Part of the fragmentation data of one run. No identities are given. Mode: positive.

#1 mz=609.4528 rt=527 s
[609.446 / 662, 607.472 / 361, 606.970 / 400, 606.790 / 89, 606.466 / 999, 600.935 / 122, 600.422 / 95, 598.467 / 242, 598.396 / 78, 597.951 / 182, 502.385 / 81, 463.370 / 86, 424.339 / 75, 339.259 / 81, 330.243 / 75, 309.231 / 75, 308.239 / 101, 301.217 / 116, 233.172 / 143, 231.205 / 81, 173.154 / 197, 158.128 / 78]

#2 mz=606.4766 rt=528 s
[606.470 / 999, 601.430 / 25, 600.940 / 48, 600.439 / 70, 598.961 / 45, 598.457 / 137, 597.955 / 128, 543.385 / 25, 538.450 / 22, 415.320 / 24, 385.804 / 42, 356.774 / 27, 328.263 / 26, 327.766 / 25, 298.739 / 41, 291.219 / 25, 269.722 / 37, 231.197 / 42, 174.157 / 44, 173.153 / 114, 117.091 / 125, 115.111 / 79]

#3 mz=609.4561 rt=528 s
[609.449 / 970, 607.474 / 529, 606.969 / 801, 606.469 / 999, 601.438 / 119, 600.939 / 81, 600.431 / 208, 598.964 / 79, 598.454 / 274, 597.957 / 305, 327.762 / 46, 309.235 / 65, 269.721 / 88, 243.178 / 76, 233.173 / 122, 232.196 / 52, 231.196 / 181, 214.156 / 84, 175.131 / 57, 173.153 / 152, 117.092 / 86, 115.112 / 102]

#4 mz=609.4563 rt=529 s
[609.447 / 989, 607.472 / 715, 606.971 / 999, 606.468 / 858, 601.433 / 44, 600.934 / 123, 600.432 / 214, 598.960 / 175, 598.457 / 325, 597.956 / 255, 405.316 / 42, 330.740 / 50, 301.216 / 98, 298.740 / 49, 289.233 / 47, 269.719 / 109, 231.196 / 103, 175.132 / 86, 174.156 / 44, 173.154 / 237, 117.090 / 90, 115.112 / 158]

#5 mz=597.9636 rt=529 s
[581.383 / 311, 578.495 / 246, 485.331 / 270, 386.288 / 278, 299.241 / 344, 298.738 / 549, 290.238 / 254, 289.237 / 442, 272.202 / 614, 269.718 / 950, 249.206 / 262, 241.198 / 287, 241.127 / 303, 233.172 / 999, 231.198 / 622, 214.153 / 295, 175.137 / 377, 174.156 / 246, 173.154 / 999, 141.114 / 295, 117.089 / 622, 115.111 / 467]

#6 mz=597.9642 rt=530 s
[463.364 / 93, 385.799 / 117, 356.785 / 188, 327.763 / 296, 301.216 / 110, 299.242 / 87, 298.740 / 353, 289.238 / 149, 272.196 / 400, 270.221 / 130, 269.719 / 411, 251.187 / 108, 243.175 / 240, 241.199 / 89, 233.174 / 179, 232.198 / 112, 231.196 / 519, 175.135 / 106, 174.159 / 125, 173.153 / 999, 117.091 / 212, 115.112 / 506]

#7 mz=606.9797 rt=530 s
[601.427 / 62, 600.937 / 72, 600.435 / 127, 599.463 / 69, 598.958 / 270, 598.456 / 631, 597.955 / 999, 327.763 / 62, 299.240 / 67, 298.740 / 102, 291.215 / 64, 272.195 / 87, 270.223 / 86, 269.722 / 183, 233.175 / 138, 232.198 / 56, 231.196 / 127, 175.134 / 148, 174.157 / 108, 173.153 / 415, 117.092 / 226, 115.112 / 181]

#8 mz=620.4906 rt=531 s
[620.483 / 999, 618.400 / 93, 618.300 / 79, 617.935 / 173, 617.794 / 114, 617.432 / 197, 616.950 / 83, 612.991 / 79, 612.467 / 162, 611.965 / 200, 608.909 / 128, 596.199 / 76, 486.870 / 79, 466.328 / 83, 348.287 / 83, 227.131 / 86, 222.143 / 73, 191.186 / 76, 175.153 / 86, 173.984 / 76, 173.149 / 142, 117.091 / 76]

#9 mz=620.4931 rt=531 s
[618.944 / 282, 618.501 / 358, 618.436 / 999, 617.934 / 652, 617.436 / 803, 617.297 / 391, 616.936 / 641, 612.968 / 326, 612.480 / 717, 611.974 / 695, 597.937 / 380, 405.326 / 261, 396.772 / 271, 380.314 / 293, 340.308 / 423, 330.228 / 250, 301.215 / 271, 291.129 / 261, 254.715 / 250, 251.161 / 250, 185.113 / 261, 173.155 / 402]

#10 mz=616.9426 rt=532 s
[616.934 / 999, 614.560 / 225, 613.426 / 201, 611.973 / 209, 608.923 / 472, 598.454 / 209, 597.952 / 186, 453.360 / 178, 417.358 / 186, 415.344 / 217, 397.787 / 186, 397.216 / 178, 367.246 / 194, 321.265 / 178, 311.288 / 263, 309.279 / 310, 305.102 / 201, 283.264 / 170, 231.199 / 271, 173.152 / 209, 115.113 / 356, 105.068 / 194]

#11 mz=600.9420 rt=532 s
[600.938 / 405, 598.959 / 508, 598.456 / 887, 597.953 / 748, 347.280 / 243, 327.760 / 135, 301.216 / 188, 298.740 / 214, 289.236 / 195, 272.198 / 401, 269.719 / 324, 243.178 / 187, 241.199 / 191, 233.173 / 200, 232.196 / 121, 231.196 / 439, 214.155 / 307, 175.132 / 188, 174.158 / 145, 173.154 / 999, 117.090 / 187, 115.113 / 375]

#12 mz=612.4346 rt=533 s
[612.427 / 395, 610.449 / 195, 609.951 / 545, 609.449 / 999, 608.946 / 809, 601.943 / 20, 601.433 / 66, 600.937 / 77, 600.431 / 77, 430.279 / 22, 330.242 / 39, 301.219 / 34, 272.700 / 20, 272.197 / 38, 243.177 / 70, 233.173 / 34, 231.196 / 35, 214.155 / 92, 185.134 / 20, 173.154 / 112, 117.092 / 23, 115.112 / 45]

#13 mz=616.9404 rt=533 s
[616.939 / 999, 615.070 / 150, 613.976 / 144, 613.928 / 243, 613.431 / 283, 612.962 / 202, 611.973 / 133, 608.922 / 150, 608.424 / 323, 337.098 / 156, 311.288 / 127, 309.282 / 150, 309.227 / 162, 295.156 / 133, 284.269 / 139, 280.688 / 139, 277.109 / 127, 231.198 / 127, 209.009 / 127, 173.150 / 219, 117.093 / 133, 115.075 / 133]

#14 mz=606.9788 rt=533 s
[606.970 / 999, 601.437 / 42, 600.933 / 63, 600.431 / 72, 598.957 / 110, 598.458 / 227, 597.955 / 367, 356.785 / 25, 327.763 / 54, 301.219 / 27, 298.742 / 34, 289.238 / 35, 272.196 / 28, 269.719 / 53, 243.175 / 26, 233.175 / 44, 231.195 / 66, 175.132 / 34, 173.154 / 188, 159.138 / 22, 117.090 / 124, 115.112 / 101]

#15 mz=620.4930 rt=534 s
[618.389 / 423, 617.932 / 525, 617.433 / 932, 616.932 / 999, 613.124 / 440, 612.978 / 593, 611.976 / 949, 604.509 / 390, 591.678 / 457, 458.862 / 474, 340.931 / 390, 339.293 / 525, 312.748 / 373, 283.262 / 390, 251.154 / 457, 247.240 / 373, 233.173 / 440, 200.135 / 593, 173.156 / 373, 147.116 / 423, 117.092 / 440, 115.111 / 508]

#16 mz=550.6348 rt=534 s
[550.627 / 999, 546.396 / 85, 537.998 / 111, 527.983 / 145, 516.466 / 90, 326.375 / 94, 304.828 / 85, 299.350 / 111, 299.069 / 90, 298.345 / 141, 283.295 / 94, 266.145 / 102, 261.219 / 111, 253.228 / 85, 236.136 / 85, 235.165 / 102, 227.197 / 98, 214.151 / 85, 208.139 / 90, 207.033 / 81, 141.133 / 124, 137.125 / 98]

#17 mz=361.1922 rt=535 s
[359.201 / 77, 301.066 / 77, 285.088 / 104, 245.038 / 77, 197.083 / 123, 164.080 / 73, 163.075 / 999, 158.969 / 77, 148.967 / 77, 136.005 / 93, 129.989 / 73, 107.965 / 85, 106.034 / 77, 105.032 / 262]

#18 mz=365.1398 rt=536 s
[365.136 / 999, 349.204 / 25, 347.273 / 29, 345.247 / 28, 306.305 / 27, 158.984 / 27, 157.117 / 25, 151.099 / 28, 143.119 / 32, 99.053 / 27]

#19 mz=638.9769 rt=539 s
[638.968 / 347, 636.997 / 105, 636.494 / 468, 635.995 / 999, 635.488 / 605, 629.956 / 153, 629.453 / 131, 627.979 / 84, 627.480 / 270, 626.981 / 253, 622.513 / 86, 621.545 / 74, 603.533 / 86, 429.287 / 62, 353.045 / 67, 340.296 / 93, 339.288 / 261, 231.198 / 84, 215.159 / 67, 185.138 / 72, 173.155 / 167, 115.112 / 81]

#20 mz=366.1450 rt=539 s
[366.140 / 999, 320.292 / 128, 243.093 / 135, 164.896 / 147, 133.084 / 135, 99.055 / 147]

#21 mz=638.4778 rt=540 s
[638.470 / 779, 636.495 / 529, 635.991 / 999, 635.489 / 838, 630.460 / 69, 629.949 / 106, 629.457 / 141, 627.477 / 152, 626.975 / 123, 603.527 / 63, 339.289 / 100, 330.236 / 75, 327.763 / 56, 291.218 / 55, 270.220 / 52, 233.176 / 55, 231.196 / 62, 214.156 / 70, 175.131 / 63, 173.154 / 128, 117.091 / 71, 115.112 / 87]

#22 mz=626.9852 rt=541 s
[626.979 / 999, 625.468 / 140, 624.517 / 161, 414.817 / 161, 405.322 / 153, 356.778 / 198, 355.282 / 136, 328.263 / 161, 309.232 / 153, 301.222 / 235, 298.741 / 206, 289.236 / 429, 269.725 / 149, 243.176 / 165, 241.202 / 120, 233.171 / 157, 231.196 / 388, 175.129 / 239, 174.159 / 198, 173.154 / 442, 116.117 / 136, 115.114 / 215]

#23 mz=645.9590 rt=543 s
[645.954 / 999, 643.518 / 544, 642.936 / 211, 642.765 / 147, 637.936 / 154, 637.430 / 211, 576.494 / 314, 401.296 / 135, 367.360 / 141, 365.294 / 173, 337.107 / 179, 333.230 / 147, 318.289 / 147, 309.271 / 141, 281.278 / 192, 281.241 / 218, 227.203 / 166, 207.139 / 160, 173.150 / 224, 119.109 / 135, 117.084 / 147, 115.112 / 186]

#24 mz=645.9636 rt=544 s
[643.533 / 659, 643.468 / 899, 642.943 / 739, 642.455 / 720, 641.943 / 999, 641.479 / 420, 641.004 / 699, 638.945 / 759, 637.946 / 859, 629.547 / 420, 628.570 / 559, 627.482 / 619, 626.986 / 500, 611.500 / 420, 559.357 / 440, 525.369 / 420, 416.321 / 420, 347.288 / 440, 173.161 / 440, 147.104 / 500, 98.068 / 459, 97.104 / 400]

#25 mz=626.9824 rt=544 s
[626.977 / 999, 357.279 / 88, 356.783 / 59, 330.241 / 121, 328.264 / 84, 327.760 / 170, 301.221 / 90, 299.239 / 108, 298.740 / 147, 289.234 / 64, 272.198 / 89, 270.223 / 69, 269.721 / 201, 243.176 / 134, 241.203 / 76, 233.176 / 134, 232.197 / 70, 231.195 / 265, 174.158 / 85, 173.153 / 496, 117.091 / 155, 115.111 / 190]

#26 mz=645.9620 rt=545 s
[643.521 / 710, 643.484 / 289, 642.461 / 999, 641.934 / 434, 641.504 / 473, 640.984 / 658, 637.446 / 421, 628.545 / 289, 561.333 / 289, 505.366 / 289, 488.776 / 303, 453.398 / 289, 412.339 / 303, 372.277 / 303, 365.142 / 329, 329.249 / 289, 289.236 / 289, 281.252 / 500, 205.135 / 316, 173.151 / 342, 119.089 / 342, 116.133 / 316]

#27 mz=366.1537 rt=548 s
[335.054 / 999, 256.138 / 999, 151.097 / 999]

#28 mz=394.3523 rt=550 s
[394.347 / 999, 392.353 / 50, 377.327 / 59, 376.309 / 47, 375.186 / 45, 367.195 / 57, 349.297 / 45, 322.251 / 135, 259.916 / 47, 257.148 / 54, 219.034 / 47, 215.182 / 47, 195.126 / 90, 180.095 / 61, 177.119 / 52, 151.094 / 87, 141.117 / 57, 135.099 / 47, 134.098 / 213, 123.943 / 50, 119.074 / 45, 107.064 / 45]

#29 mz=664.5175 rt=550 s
[664.512 / 999, 662.936 / 84, 662.462 / 126, 662.167 / 84, 661.541 / 122, 661.466 / 88, 657.498 / 88, 657.004 / 95, 656.491 / 107, 656.355 / 80, 655.990 / 141, 432.065 / 84, 383.313 / 80, 371.242 / 88, 311.225 / 80, 279.088 / 95, 264.264 / 80, 189.163 / 84, 175.130 / 88, 170.122 / 95, 117.091 / 80, 115.113 / 175]

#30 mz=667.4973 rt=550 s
[667.488 / 675, 665.510 / 362, 665.008 / 752, 664.914 / 77, 664.508 / 999, 658.802 / 77, 657.519 / 104, 656.515 / 125, 656.001 / 143, 627.977 / 80, 589.915 / 87, 445.317 / 77, 310.737 / 94, 251.189 / 73, 247.191 / 80, 199.171 / 77, 192.163 / 84, 171.136 / 77, 159.144 / 73, 137.114 / 125, 117.090 / 77, 91.061 / 108]

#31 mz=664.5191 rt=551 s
[664.510 / 999, 662.159 / 40, 660.599 / 36, 656.503 / 97, 655.994 / 89, 485.346 / 46, 414.805 / 44, 330.239 / 46, 311.295 / 43, 299.241 / 66, 250.254 / 35, 243.173 / 36, 233.178 / 54, 231.194 / 35, 214.165 / 40, 175.134 / 50, 173.154 / 126, 173.130 / 35, 117.091 / 82, 116.118 / 36, 115.112 / 126, 91.057 / 35]

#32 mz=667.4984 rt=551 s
[667.491 / 617, 665.515 / 452, 665.106 / 63, 665.010 / 746, 664.511 / 999, 660.145 / 50, 658.477 / 81, 657.005 / 101, 656.503 / 103, 655.997 / 103, 597.958 / 50, 429.287 / 53, 427.313 / 50, 359.258 / 47, 357.286 / 50, 311.206 / 45, 297.215 / 48, 261.206 / 83, 231.197 / 50, 173.156 / 153, 117.090 / 121, 115.111 / 93]

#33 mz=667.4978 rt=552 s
[667.490 / 447, 665.514 / 454, 665.011 / 807, 664.510 / 999, 659.472 / 41, 658.979 / 43, 658.472 / 63, 657.502 / 52, 657.004 / 52, 656.498 / 92, 655.995 / 102, 414.818 / 28, 327.758 / 35, 270.217 / 29, 269.721 / 28, 233.176 / 52, 231.197 / 40, 175.134 / 42, 174.156 / 52, 173.154 / 107, 117.092 / 39, 115.111 / 58]

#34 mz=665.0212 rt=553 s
[665.013 / 420, 658.472 / 168, 656.499 / 154, 655.993 / 156, 405.318 / 148, 347.278 / 217, 301.216 / 249, 298.738 / 223, 289.239 / 369, 272.195 / 172, 269.719 / 482, 243.174 / 486, 241.200 / 205, 233.175 / 350, 231.196 / 460, 214.155 / 497, 185.136 / 304, 175.133 / 274, 174.157 / 184, 173.153 / 999, 117.090 / 284, 115.113 / 436]

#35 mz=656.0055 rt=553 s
[654.485 / 195, 417.799 / 233, 350.271 / 210, 337.097 / 270, 327.756 / 225, 309.273 / 270, 298.740 / 240, 291.220 / 225, 270.219 / 308, 269.718 / 353, 243.178 / 195, 237.228 / 203, 233.172 / 421, 231.195 / 594, 214.154 / 556, 175.134 / 451, 173.153 / 999, 157.120 / 353, 118.098 / 203, 117.090 / 256, 115.113 / 286, 104.037 / 210]

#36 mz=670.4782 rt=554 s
[668.492 / 215, 668.086 / 24, 667.991 / 478, 667.607 / 24, 667.490 / 999, 667.423 / 35, 666.986 / 835, 658.988 / 56, 658.478 / 44, 443.297 / 25, 387.267 / 49, 369.261 / 26, 311.214 / 27, 309.285 / 44, 301.722 / 34, 281.247 / 31, 233.178 / 26, 215.156 / 32, 214.156 / 37, 173.152 / 37, 117.089 / 26, 115.111 / 34]

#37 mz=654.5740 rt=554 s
[654.566 / 114, 482.368 / 100, 409.331 / 110, 405.311 / 210, 362.249 / 96, 348.283 / 103, 347.281 / 135, 337.101 / 103, 307.260 / 92, 291.211 / 100, 289.236 / 139, 269.717 / 128, 249.204 / 135, 233.174 / 160, 231.194 / 398, 214.152 / 220, 203.165 / 153, 176.133 / 156, 175.131 / 185, 173.154 / 999, 117.091 / 210, 115.112 / 188]

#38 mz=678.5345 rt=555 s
[678.526 / 999, 676.661 / 147, 676.590 / 86, 676.476 / 56, 675.967 / 145, 675.479 / 285, 674.984 / 197, 670.524 / 64, 670.017 / 68, 663.459 / 92, 655.998 / 70, 622.265 / 54, 551.319 / 68, 467.407 / 52, 366.142 / 60, 365.136 / 115, 337.101 / 98, 298.272 / 62, 280.264 / 70, 256.233 / 70, 231.199 / 52, 173.152 / 78]

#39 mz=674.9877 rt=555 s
[674.980 / 999, 673.481 / 218, 672.612 / 266, 671.471 / 575, 671.023 / 139, 670.509 / 176, 666.453 / 182, 619.417 / 139, 610.911 / 145, 365.132 / 224, 312.748 / 145, 310.282 / 176, 309.282 / 351, 307.291 / 151, 298.276 / 194, 297.274 / 188, 281.260 / 157, 249.066 / 151, 243.221 / 170, 200.025 / 145, 119.083 / 139, 111.115 / 139]

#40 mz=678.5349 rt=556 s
[678.527 / 999, 676.654 / 67, 676.482 / 108, 675.976 / 155, 675.634 / 65, 675.478 / 229, 674.990 / 96, 670.570 / 59, 670.506 / 106, 670.011 / 80, 650.805 / 61, 520.445 / 65, 448.294 / 65, 383.315 / 61, 379.283 / 61, 366.136 / 65, 365.132 / 104, 360.284 / 63, 284.265 / 65, 255.231 / 86, 227.198 / 63, 173.153 / 106]

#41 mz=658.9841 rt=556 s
[656.998 / 545, 656.496 / 686, 655.996 / 999, 443.841 / 123, 357.286 / 118, 356.781 / 163, 330.242 / 134, 327.761 / 320, 301.217 / 144, 299.241 / 131, 298.738 / 152, 289.240 / 251, 272.200 / 163, 270.220 / 160, 269.720 / 232, 243.176 / 299, 233.176 / 190, 231.193 / 374, 174.154 / 182, 173.154 / 655, 117.090 / 393, 115.112 / 256]

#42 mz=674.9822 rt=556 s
[674.974 / 999, 672.609 / 271, 672.501 / 205, 671.976 / 144, 671.467 / 175, 670.964 / 391, 670.025 / 144, 666.446 / 199, 589.482 / 180, 487.327 / 169, 439.435 / 144, 365.134 / 277, 337.101 / 144, 309.277 / 295, 283.262 / 169, 282.252 / 138, 263.231 / 169, 235.126 / 144, 231.204 / 247, 174.160 / 144, 117.092 / 247, 115.107 / 150]

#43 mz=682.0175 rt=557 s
[680.030 / 190, 679.528 / 421, 679.029 / 999, 678.526 / 678, 678.468 / 120, 677.446 / 93, 677.167 / 79, 670.510 / 85, 657.005 / 102, 656.485 / 70, 624.519 / 67, 607.395 / 73, 519.444 / 70, 495.275 / 67, 384.314 / 91, 366.138 / 91, 365.136 / 108, 263.241 / 67, 187.104 / 70, 160.144 / 99, 118.094 / 82, 115.110 / 88]

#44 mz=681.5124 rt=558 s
[681.506 / 343, 679.536 / 408, 679.476 / 98, 679.027 / 757, 678.531 / 999, 677.951 / 161, 677.437 / 71, 672.024 / 73, 671.019 / 87, 670.512 / 101, 670.004 / 101, 663.438 / 103, 657.007 / 90, 607.399 / 71, 602.967 / 68, 551.310 / 79, 383.313 / 133, 381.315 / 114, 366.135 / 73, 365.137 / 332, 297.283 / 87, 115.114 / 90]

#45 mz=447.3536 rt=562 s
[447.351 / 170, 433.205 / 81, 379.914 / 77, 305.178 / 85, 260.236 / 101, 243.120 / 89, 214.177 / 121, 195.118 / 89, 168.037 / 73, 167.033 / 275, 150.028 / 186, 149.023 / 999, 141.164 / 105, 121.030 / 81, 111.048 / 109, 107.967 / 97]

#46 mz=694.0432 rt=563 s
[692.508 / 804, 692.247 / 673, 691.505 / 673, 686.021 / 630, 685.513 / 977, 685.034 / 869, 497.384 / 521, 480.394 / 478, 427.313 / 999, 294.275 / 587, 283.264 / 608, 280.262 / 565, 269.712 / 543, 255.231 / 847, 233.180 / 500, 231.200 / 717, 193.129 / 478, 174.153 / 543, 173.150 / 934, 123.943 / 456, 121.098 / 521, 115.112 / 890]

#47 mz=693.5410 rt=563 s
[693.531 / 999, 691.617 / 55, 691.567 / 35, 691.507 / 39, 690.626 / 40, 689.984 / 29, 689.545 / 33, 686.024 / 50, 685.524 / 71, 685.013 / 109, 447.301 / 34, 383.134 / 30, 356.771 / 27, 337.146 / 27, 324.086 / 27, 297.287 / 28, 278.281 / 38, 269.718 / 42, 231.199 / 70, 174.160 / 27, 173.153 / 98, 115.112 / 33]

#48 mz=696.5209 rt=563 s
[696.511 / 337, 694.683 / 61, 694.530 / 424, 694.031 / 999, 693.663 / 98, 693.534 / 982, 693.457 / 63, 687.995 / 56, 687.498 / 54, 685.521 / 107, 685.007 / 111, 633.524 / 61, 626.169 / 61, 575.923 / 54, 447.318 / 92, 300.287 / 59, 299.231 / 54, 243.165 / 56, 175.133 / 67, 173.152 / 280, 117.090 / 121, 115.111 / 75]

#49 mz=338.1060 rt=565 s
[338.111 / 999, 303.331 / 333, 233.155 / 218, 229.123 / 218, 219.214 / 230, 174.988 / 218, 142.986 / 241]

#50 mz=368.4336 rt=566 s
[366.410 / 149, 366.374 / 202, 366.141 / 999, 172.125 / 212, 135.112 / 223]

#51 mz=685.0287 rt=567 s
[681.555 / 237, 615.489 / 229, 521.401 / 318, 444.355 / 215, 407.299 / 229, 385.808 / 311, 357.281 / 252, 348.278 / 229, 330.238 / 259, 309.226 / 222, 301.217 / 252, 299.248 / 215, 298.740 / 392, 289.234 / 422, 272.199 / 303, 269.720 / 444, 231.193 / 829, 175.136 / 252, 174.159 / 340, 173.153 / 999, 117.091 / 836, 115.112 / 821]

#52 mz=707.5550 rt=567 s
[707.547 / 999, 705.992 / 120, 705.654 / 106, 705.509 / 288, 705.004 / 160, 704.624 / 182, 704.497 / 98, 703.992 / 222, 703.629 / 84, 552.323 / 73, 453.233 / 91, 373.094 / 84, 365.138 / 222, 356.772 / 84, 311.287 / 77, 309.707 / 84, 297.281 / 84, 270.712 / 91, 214.101 / 77, 173.154 / 186, 117.095 / 142, 115.117 / 77]

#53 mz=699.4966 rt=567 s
[699.491 / 238, 697.513 / 179, 697.012 / 620, 696.509 / 999, 696.008 / 958, 695.535 / 22, 688.497 / 20, 687.995 / 23, 687.493 / 27, 429.282 / 19, 387.270 / 19, 371.241 / 26, 359.261 / 21, 311.218 / 27, 301.221 / 29, 272.200 / 17, 255.159 / 17, 243.178 / 19, 231.195 / 38, 185.130 / 17, 173.154 / 38, 115.112 / 40]

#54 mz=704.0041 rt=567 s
[702.471 / 412, 701.511 / 745, 701.311 / 460, 701.212 / 396, 700.612 / 365, 700.510 / 539, 699.998 / 761, 663.116 / 428, 619.519 / 412, 366.142 / 523, 365.133 / 476, 363.286 / 380, 355.072 / 396, 311.288 / 507, 284.273 / 349, 283.267 / 444, 281.239 / 666, 269.719 / 349, 269.241 / 999, 173.154 / 349, 117.091 / 682, 115.112 / 571]

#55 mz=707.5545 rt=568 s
[707.549 / 999, 705.642 / 51, 705.501 / 108, 705.002 / 183, 704.647 / 106, 704.499 / 194, 703.987 / 212, 702.095 / 41, 701.037 / 41, 699.550 / 43, 699.029 / 46, 696.958 / 45, 470.377 / 40, 453.217 / 43, 447.427 / 43, 365.135 / 121, 311.295 / 106, 269.248 / 51, 173.156 / 55, 117.091 / 73, 116.114 / 40, 115.110 / 118]

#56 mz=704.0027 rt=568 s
[703.998 / 999, 702.174 / 197, 701.650 / 377, 701.520 / 362, 701.221 / 205, 700.603 / 236, 700.526 / 283, 700.489 / 275, 699.987 / 338, 699.477 / 267, 696.486 / 189, 614.375 / 181, 463.876 / 181, 365.137 / 362, 311.294 / 252, 308.117 / 181, 283.260 / 181, 270.246 / 275, 269.247 / 582, 176.976 / 189, 173.156 / 275, 150.190 / 181]

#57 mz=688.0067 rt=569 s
[687.997 / 383, 686.021 / 638, 685.624 / 181, 685.519 / 910, 685.018 / 999, 425.334 / 152, 405.321 / 191, 359.258 / 170, 356.784 / 174, 308.237 / 181, 301.224 / 152, 298.742 / 166, 289.236 / 220, 269.718 / 305, 255.234 / 315, 253.191 / 156, 233.175 / 312, 232.195 / 163, 231.197 / 514, 173.153 / 641, 117.091 / 290, 115.113 / 468]

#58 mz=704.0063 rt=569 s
[703.996 / 999, 701.655 / 292, 701.515 / 597, 701.002 / 524, 700.496 / 536, 699.986 / 889, 699.486 / 292, 633.504 / 451, 614.932 / 329, 551.329 / 390, 482.367 / 329, 365.140 / 657, 313.258 / 317, 310.288 / 317, 309.281 / 560, 282.255 / 280, 211.205 / 304, 173.152 / 377, 171.117 / 353, 118.091 / 292, 117.095 / 280, 115.113 / 475]

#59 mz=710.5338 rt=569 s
[710.528 / 206, 708.552 / 746, 708.048 / 801, 707.547 / 999, 707.484 / 95, 707.373 / 61, 706.977 / 61, 685.511 / 61, 685.012 / 61, 663.464 / 84, 641.504 / 61, 629.477 / 66, 582.454 / 61, 551.329 / 61, 365.134 / 74, 235.211 / 55, 231.195 / 61, 217.184 / 58, 173.157 / 97, 129.987 / 63, 117.087 / 90, 112.086 / 63]

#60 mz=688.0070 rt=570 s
[686.020 / 376, 685.519 / 649, 685.016 / 999, 387.274 / 94, 357.779 / 92, 356.780 / 92, 330.241 / 114, 328.261 / 155, 298.742 / 189, 291.218 / 104, 289.234 / 106, 283.265 / 94, 270.221 / 108, 269.720 / 338, 243.178 / 144, 233.172 / 138, 232.199 / 132, 231.195 / 261, 173.154 / 472, 117.091 / 124, 116.116 / 116, 115.111 / 374]

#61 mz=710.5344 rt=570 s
[710.527 / 372, 708.550 / 845, 708.159 / 133, 708.050 / 999, 707.547 / 985, 707.485 / 181, 707.430 / 109, 706.975 / 143, 706.467 / 160, 691.578 / 85, 685.539 / 82, 566.061 / 82, 551.329 / 116, 366.139 / 102, 365.133 / 136, 349.249 / 78, 297.301 / 82, 233.176 / 140, 145.119 / 95, 121.103 / 147, 115.108 / 75, 95.089 / 89]

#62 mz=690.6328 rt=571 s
[686.026 / 133, 685.517 / 282, 685.015 / 436, 480.387 / 130, 463.362 / 183, 328.264 / 157, 327.762 / 160, 299.242 / 196, 298.740 / 376, 291.219 / 194, 289.238 / 393, 270.223 / 183, 269.718 / 720, 241.199 / 160, 233.175 / 376, 232.191 / 133, 231.196 / 617, 185.133 / 178, 175.133 / 241, 173.154 / 999, 117.091 / 414, 115.111 / 600]

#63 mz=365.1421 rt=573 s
[349.296 / 730, 349.256 / 999, 243.106 / 653, 193.090 / 884, 161.139 / 807]

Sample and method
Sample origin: Homo sapiens
MS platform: maXis
Preparation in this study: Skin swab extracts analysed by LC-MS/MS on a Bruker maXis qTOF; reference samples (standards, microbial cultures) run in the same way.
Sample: material: skin swab
Study: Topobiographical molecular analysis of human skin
